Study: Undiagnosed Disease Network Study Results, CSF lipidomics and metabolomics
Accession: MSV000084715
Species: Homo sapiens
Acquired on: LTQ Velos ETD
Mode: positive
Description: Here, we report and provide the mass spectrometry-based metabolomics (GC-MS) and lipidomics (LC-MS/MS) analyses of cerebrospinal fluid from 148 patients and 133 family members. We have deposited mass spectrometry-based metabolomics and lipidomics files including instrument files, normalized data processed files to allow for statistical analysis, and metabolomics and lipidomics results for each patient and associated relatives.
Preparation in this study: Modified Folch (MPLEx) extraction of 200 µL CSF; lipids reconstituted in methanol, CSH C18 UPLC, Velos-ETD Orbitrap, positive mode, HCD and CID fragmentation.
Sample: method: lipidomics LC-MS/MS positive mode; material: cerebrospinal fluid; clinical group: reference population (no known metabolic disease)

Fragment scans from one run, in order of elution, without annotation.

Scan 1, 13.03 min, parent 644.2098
(595.094,1.00) / (627.353,0.24) / (373.107,0.18) / (447.079,0.18) / (609.136,0.15) / (371.044,0.12) / (372.076,0.10) / (223.009,0.10) / (593.909,0.09) / (357.114,0.08) / (559.129,0.07) / (626.336,0.07) / (459.434,0.07) / (445.071,0.06) / (225.036,0.05) / (355.136,0.05) / (608.295,0.05) / (578.975,0.04) / (446.114,0.03) / (356.234,0.03) / (586.804,0.02)

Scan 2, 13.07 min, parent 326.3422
(308.146,1.00) / (309.145,0.89) / (283.321,0.72) / (266.093,0.30) / (251.064,0.27) / (268.233,0.22) / (223.801,0.19) / (290.261,0.19) / (267.036,0.19)

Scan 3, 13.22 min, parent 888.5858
(888.578,1.00) / (803.384,0.34) / (829.506,0.19) / (830.493,0.19) / (871.348,0.17) / (804.258,0.16) / (806.496,0.15) / (800.661,0.14) / (857.419,0.12) / (853.487,0.12) / (828.300,0.11) / (841.691,0.11) / (807.366,0.10) / (870.209,0.10) / (852.283,0.10) / (751.313,0.09) / (756.544,0.09) / (843.845,0.09) / (801.388,0.08) / (793.472,0.08) / (759.044,0.08) / (702.318,0.08) / (831.272,0.08) / (816.497,0.08) / (700.333,0.07) / (846.135,0.07) / (863.114,0.07) / (825.599,0.07) / (555.152,0.07) / (856.664,0.06) / (738.026,0.06) / (752.603,0.06) / (673.743,0.06) / (283.332,0.05) / (653.404,0.05) / (743.551,0.05)

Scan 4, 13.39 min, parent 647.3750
(184.029,1.00) / (545.341,0.58) / (629.458,0.21) / (630.444,0.09) / (587.422,0.07) / (544.669,0.05) / (589.248,0.05) / (517.385,0.05) / (559.480,0.03) / (571.260,0.03) / (527.264,0.02) / (638.418,0.02) / (586.751,0.02) / (515.269,0.02)

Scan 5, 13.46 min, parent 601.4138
(133.086,1.00) / (489.256,0.63) / (152.006,0.61) / (321.240,0.43) / (195.100,0.42) / (269.137,0.39) / (103.881,0.36) / (121.918,0.35) / (499.713,0.35) / (322.749,0.34) / (397.145,0.32) / (139.133,0.29) / (98.116,0.28) / (284.048,0.27)

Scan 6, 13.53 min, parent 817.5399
(282.989,1.00) / (535.479,0.29) / (557.489,0.28) / (575.501,0.07) / (547.233,0.03) / (799.532,0.03) / (264.983,0.03)

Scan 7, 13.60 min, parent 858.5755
(858.566,1.00) / (840.684,0.48) / (598.512,0.37) / (823.238,0.30) / (304.994,0.24) / (770.167,0.24) / (822.453,0.24) / (841.672,0.23) / (798.330,0.22) / (799.210,0.21) / (773.207,0.21) / (800.352,0.19) / (849.886,0.19) / (795.371,0.16) / (815.768,0.13) / (304.116,0.13) / (813.002,0.11) / (305.961,0.11) / (774.199,0.11) / (796.602,0.10) / (640.247,0.10) / (758.212,0.09) / (730.399,0.09) / (802.568,0.09) / (758.978,0.09) / (783.464,0.09) / (814.813,0.09) / (673.697,0.08) / (756.200,0.08) / (593.045,0.08) / (782.555,0.08) / (630.677,0.07) / (708.166,0.07) / (761.203,0.07) / (306.948,0.07) / (484.278,0.07)

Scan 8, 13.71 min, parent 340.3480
(323.357,1.00) / (322.363,0.83) / (305.337,0.53) / (304.348,0.45) / (241.300,0.05) / (303.341,0.04) / (255.315,0.04) / (227.237,0.04) / (269.330,0.04) / (284.333,0.04) / (321.392,0.04) / (283.323,0.03) / (256.280,0.03) / (270.324,0.03) / (163.166,0.02) / (136.129,0.02) / (109.150,0.02) / (214.211,0.02) / (164.167,0.02) / (242.251,0.02) / (142.172,0.02) / (185.206,0.02) / (228.203,0.02) / (192.183,0.02)

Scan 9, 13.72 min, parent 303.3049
(303.302,1.00) / (135.100,0.36) / (149.146,0.34) / (163.134,0.28) / (177.163,0.19) / (121.092,0.17) / (247.228,0.16) / (205.192,0.15) / (191.187,0.15) / (219.197,0.14) / (233.190,0.14) / (95.099,0.11) / (109.103,0.10) / (221.208,0.09) / (207.187,0.09) / (81.078,0.09) / (123.110,0.09) / (137.106,0.08) / (261.244,0.06) / (151.154,0.05) / (193.175,0.05) / (165.161,0.05) / (97.132,0.04) / (275.279,0.04) / (179.178,0.04) / (111.107,0.03) / (93.122,0.03) / (125.127,0.02) / (67.088,0.02) / (235.285,0.01)

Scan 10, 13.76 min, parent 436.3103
(376.289,1.00) / (436.311,0.85) / (394.300,0.18) / (98.975,0.04)

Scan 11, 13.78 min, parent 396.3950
(379.268,1.00) / (378.298,0.95) / (298.261,0.84) / (284.141,0.67) / (360.288,0.61) / (312.233,0.57) / (186.096,0.43) / (200.142,0.42) / (172.047,0.39) / (270.173,0.35) / (242.168,0.33) / (354.261,0.32) / (256.187,0.27) / (311.044,0.27) / (376.435,0.26) / (228.061,0.25) / (361.250,0.25) / (308.259,0.23) / (336.342,0.22) / (309.190,0.21) / (267.249,0.19) / (244.079,0.18) / (295.213,0.18) / (340.291,0.17) / (293.338,0.16) / (326.260,0.14) / (283.231,0.14) / (394.444,0.14) / (341.217,0.14) / (214.009,0.13) / (285.209,0.13) / (323.280,0.12) / (192.142,0.12) / (325.087,0.12) / (160.052,0.12) / (339.181,0.11)

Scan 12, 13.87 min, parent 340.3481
(323.316,1.00) / (305.327,0.47) / (322.338,0.22) / (304.292,0.12) / (303.283,0.04) / (270.292,0.03) / (284.263,0.03) / (185.178,0.03) / (242.288,0.02) / (97.082,0.02) / (150.099,0.02) / (227.196,0.02)
